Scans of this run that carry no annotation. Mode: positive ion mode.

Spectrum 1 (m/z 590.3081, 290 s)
104.107 29
125.001 25
159.119 27
165.024 17
177.947 14
184.074 100
220.960 14
229.152 15
273.085 14
282.232 14
299.082 21
328.141 17
339.144 18
383.792 15
424.159 16
464.216 18
533.270 22
534.177 15
572.295 20
574.326 14
587.342 16
590.312 73

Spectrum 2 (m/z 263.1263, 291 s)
79.058 9
81.074 10
92.017 9
120.978 12
133.058 7
146.072 8
149.132 10
160.060 8
163.073 9
173.044 12
175.079 11
180.020 9
203.103 10
210.856 6
212.105 10
214.167 7
219.071 10
221.031 7
221.085 5
230.067 8
239.099 6
263.128 100

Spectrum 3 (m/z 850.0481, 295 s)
104.109 14
129.101 8
136.037 9
210.112 8
214.160 9
256.980 10
305.135 13
405.887 9
410.988 8
448.273 8
451.943 10
452.114 11
478.286 11
563.971 10
566.080 10
614.099 8
675.977 18
782.444 9
807.998 100
809.025 21
831.460 8
850.056 26

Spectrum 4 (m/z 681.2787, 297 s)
137.134 11
200.098 12
216.985 11
219.114 11
225.045 15
252.092 12
254.110 13
296.134 12
299.138 100
300.154 18
369.084 11
381.180 16
383.171 11
411.153 15
429.170 33
430.173 20
433.233 12
470.109 11
539.126 12
590.633 12
632.914 13
649.255 19

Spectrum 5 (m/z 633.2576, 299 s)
129.106 20
145.085 18
181.082 17
184.073 84
191.117 34
200.115 17
201.166 21
226.076 29
241.106 31
255.115 31
262.728 20
270.119 23
299.136 58
315.131 22
345.149 67
346.146 25
401.306 52
402.304 44
419.321 38
420.320 24
606.361 23
633.256 100

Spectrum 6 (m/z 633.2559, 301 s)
145.085 14
145.103 14
184.073 63
253.202 17
255.109 14
257.182 17
271.110 33
281.126 17
283.104 19
325.117 15
345.136 14
381.143 19
401.302 100
403.312 17
419.325 55
420.315 26
421.321 23
455.337 21
467.666 16
471.962 15
630.297 18
633.256 35

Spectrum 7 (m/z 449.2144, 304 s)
119.033 7
151.080 7
173.050 9
183.029 7
221.121 12
225.079 7
240.100 13
256.962 7
259.114 7
263.026 9
273.146 10
283.072 9
289.214 7
319.240 10
360.945 10
375.062 9
390.963 8
403.049 10
417.200 10
419.015 8
447.240 9
449.212 100

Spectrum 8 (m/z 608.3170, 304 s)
104.103 32
184.072 100
203.977 16
215.994 16
219.101 17
251.122 17
265.143 17
282.104 17
294.976 16
326.148 16
363.975 18
382.161 23
421.224 15
430.288 20
544.316 19
554.252 17
572.303 17
584.307 18
590.295 18
591.310 15
605.597 18
608.324 67

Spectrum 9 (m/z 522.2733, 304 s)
84.084 7
113.041 7
123.115 9
149.062 6
185.138 6
187.965 7
204.076 6
205.003 6
219.062 6
222.217 6
226.939 6
250.980 6
257.059 9
297.234 6
328.232 100
329.118 8
329.244 14
335.072 7
348.120 8
383.131 6
519.292 8
522.277 13

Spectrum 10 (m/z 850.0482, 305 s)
86.099 11
129.100 20
144.007 11
145.050 13
185.093 11
254.129 16
279.115 10
314.176 19
319.924 12
373.218 12
443.252 9
498.120 11
640.849 10
650.860 10
682.175 11
781.380 11
781.607 12
807.999 100
808.989 20
817.177 16
846.373 13
848.283 11

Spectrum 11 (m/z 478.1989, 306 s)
185.130 5
187.079 5
194.080 7
213.105 7
227.137 9
238.107 7
269.117 7
289.120 5
315.139 6
318.163 7
332.966 5
347.163 5
377.181 11
390.184 22
391.171 5
417.191 5
422.223 8
432.208 6
450.201 14
462.277 6
476.198 11
478.200 100

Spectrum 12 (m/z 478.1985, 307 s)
112.075 7
181.076 7
187.148 6
254.123 7
302.129 7
303.132 8
317.148 10
318.155 10
331.127 8
345.220 6
346.157 17
347.158 7
356.143 7
362.152 13
370.165 9
377.163 7
418.177 10
433.196 10
450.204 17
451.215 12
457.671 6
478.199 100

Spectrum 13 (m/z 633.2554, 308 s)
104.111 17
131.071 14
161.132 13
174.092 29
184.072 17
189.101 24
191.121 26
213.100 14
214.092 18
217.095 23
227.118 28
241.101 12
255.112 21
271.204 16
283.114 23
291.127 15
299.142 43
301.117 11
315.131 12
316.138 11
333.142 26
633.258 100

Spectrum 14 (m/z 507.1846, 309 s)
136.921 37
139.012 11
154.933 31
162.064 11
172.940 25
178.075 11
213.970 19
271.211 12
309.155 15
327.160 18
332.191 21
343.142 24
345.172 18
425.135 19
441.106 24
443.142 100
444.142 21
445.140 11
459.107 33
461.081 12
461.148 11
484.240 11

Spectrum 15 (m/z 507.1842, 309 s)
113.964 21
131.977 10
136.920 15
154.930 15
172.942 10
177.954 10
195.956 11
218.116 10
232.990 14
253.192 17
329.171 14
343.145 11
344.142 15
345.175 11
363.183 9
408.126 10
425.130 25
443.140 100
444.147 35
459.110 15
464.122 15
484.137 10

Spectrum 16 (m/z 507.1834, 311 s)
113.962 19
136.923 37
185.131 14
195.956 19
255.083 13
327.099 14
327.161 29
343.140 47
345.173 17
363.184 16
407.125 18
425.122 19
441.105 29
443.140 100
444.140 41
460.124 15
466.123 15
471.319 15
484.163 27
485.179 21
505.203 19
505.251 21

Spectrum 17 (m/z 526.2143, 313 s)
136.923 73
154.931 32
176.914 31
186.108 26
218.933 19
253.198 28
254.959 23
255.178 24
299.137 19
327.171 23
343.150 33
363.185 20
414.297 21
425.131 59
438.461 26
443.138 100
444.151 29
467.157 20
474.274 19
484.763 24
502.175 21
506.187 23

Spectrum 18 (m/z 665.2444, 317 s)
115.075 10
146.063 13
163.084 16
164.094 14
187.086 27
188.069 52
190.153 9
209.083 9
233.085 39
269.097 14
291.025 12
299.099 12
315.097 35
315.135 100
316.103 13
333.108 49
422.223 18
427.188 9
443.142 25
503.280 10
529.202 13
629.229 10

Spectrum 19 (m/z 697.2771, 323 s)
119.048 9
152.072 23
185.105 11
211.124 10
260.928 9
267.089 9
271.098 9
285.086 13
299.140 100
300.139 10
356.232 10
377.056 12
399.154 12
401.187 9
406.139 11
424.129 10
427.146 19
479.185 13
629.245 12
653.702 11
666.250 13
694.143 12

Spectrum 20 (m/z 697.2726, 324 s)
99.043 13
120.079 13
150.096 15
152.074 35
161.072 15
186.895 12
215.091 14
220.978 14
240.972 15
271.146 16
283.105 20
299.140 100
301.111 14
364.772 15
403.172 14
422.259 13
446.164 13
574.040 13
590.321 13
660.329 12
685.449 18
697.279 13

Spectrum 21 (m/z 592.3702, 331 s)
85.025 6
101.058 6
104.105 20
105.114 8
124.999 16
130.105 6
177.059 7
183.997 8
184.073 100
186.916 7
187.085 6
300.138 6
312.930 7
359.214 7
371.192 6
416.345 11
535.212 8
572.300 11
574.311 11
587.279 9
590.310 63
592.371 46

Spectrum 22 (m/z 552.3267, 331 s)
104.108 21
105.113 16
119.083 8
151.039 22
175.079 8
177.130 9
184.074 100
185.081 8
247.134 19
263.132 9
308.049 8
323.201 23
341.208 69
342.210 8
358.279 9
359.223 12
480.280 8
490.760 8
534.322 24
536.327 13
537.647 8
552.331 77

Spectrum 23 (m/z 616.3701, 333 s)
104.104 15
125.994 23
184.076 29
226.935 16
227.944 24
245.935 14
255.122 12
269.933 30
287.945 26
309.950 15
311.946 16
333.956 11
349.960 12
393.959 12
413.974 12
440.337 38
455.992 19
477.999 27
495.309 11
540.010 54
580.300 11
616.369 100

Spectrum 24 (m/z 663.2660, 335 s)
86.099 21
142.080 25
148.075 25
171.107 19
206.106 21
269.095 21
273.192 22
289.171 17
297.135 24
315.098 40
315.138 29
425.135 21
443.149 39
455.258 20
470.331 17
511.205 37
529.206 100
601.889 22
629.236 21
631.233 57
632.240 23
655.555 20

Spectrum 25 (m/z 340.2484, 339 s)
81.071 7
85.029 49
93.071 7
119.084 9
133.104 8
147.118 15
162.110 8
179.138 12
181.101 7
187.113 8
200.084 7
206.021 8
207.181 10
213.068 9
247.862 10
253.114 8
272.023 7
279.161 9
280.165 12
284.188 7
338.233 14
340.250 100

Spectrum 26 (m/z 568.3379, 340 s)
104.063 8
121.105 7
125.002 8
130.062 7
145.102 9
161.090 8
166.121 7
175.145 8
184.074 93
185.082 9
187.149 9
339.270 35
356.294 100
357.275 10
357.308 23
358.291 9
374.309 37
375.300 10
392.308 33
393.321 15
498.999 7
532.330 10

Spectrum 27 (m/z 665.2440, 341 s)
148.073 16
162.081 16
163.084 19
186.097 15
187.108 21
205.096 40
214.120 14
215.085 17
233.095 38
251.123 18
269.089 21
299.101 22
315.098 53
315.136 100
333.107 66
489.321 20
514.175 15
528.197 20
529.209 52
613.238 14
629.222 30
631.237 44

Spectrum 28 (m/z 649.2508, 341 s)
120.083 21
154.932 23
161.134 18
162.091 28
172.122 22
212.092 27
239.060 24
240.123 22
255.157 23
299.143 100
335.099 21
341.105 26
368.124 21
441.728 18
454.210 18
501.142 20
529.217 19
544.269 28
606.303 26
628.316 19
631.242 18
649.250 28

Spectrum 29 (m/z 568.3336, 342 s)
104.105 12
184.074 100
185.067 7
186.076 7
239.117 6
258.027 6
262.144 6
283.240 10
321.257 8
335.026 6
341.208 20
356.298 12
372.251 6
374.300 7
377.244 10
385.271 7
392.318 9
453.252 8
533.316 9
534.312 9
548.280 9
568.332 43

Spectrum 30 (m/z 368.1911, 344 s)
85.030 13
91.057 15
93.072 13
97.065 15
105.069 21
109.104 28
129.053 14
135.118 28
138.055 15
158.009 15
192.037 14
214.110 15
250.153 25
263.206 16
265.190 17
308.138 13
309.123 13
317.189 21
339.857 12
345.135 16
351.162 14
368.189 100

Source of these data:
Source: Homo sapiens
Instrument: maXis 4G
Study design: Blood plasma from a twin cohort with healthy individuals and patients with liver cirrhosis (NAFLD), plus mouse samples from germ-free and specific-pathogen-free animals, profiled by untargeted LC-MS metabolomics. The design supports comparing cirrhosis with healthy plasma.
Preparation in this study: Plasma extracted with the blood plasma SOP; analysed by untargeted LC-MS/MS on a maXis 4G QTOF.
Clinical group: healthy
Material: blood plasma
Project: Nobel twin study blood plasma
Tags: blood, serum, twins, NAFLD, Cirrhosis
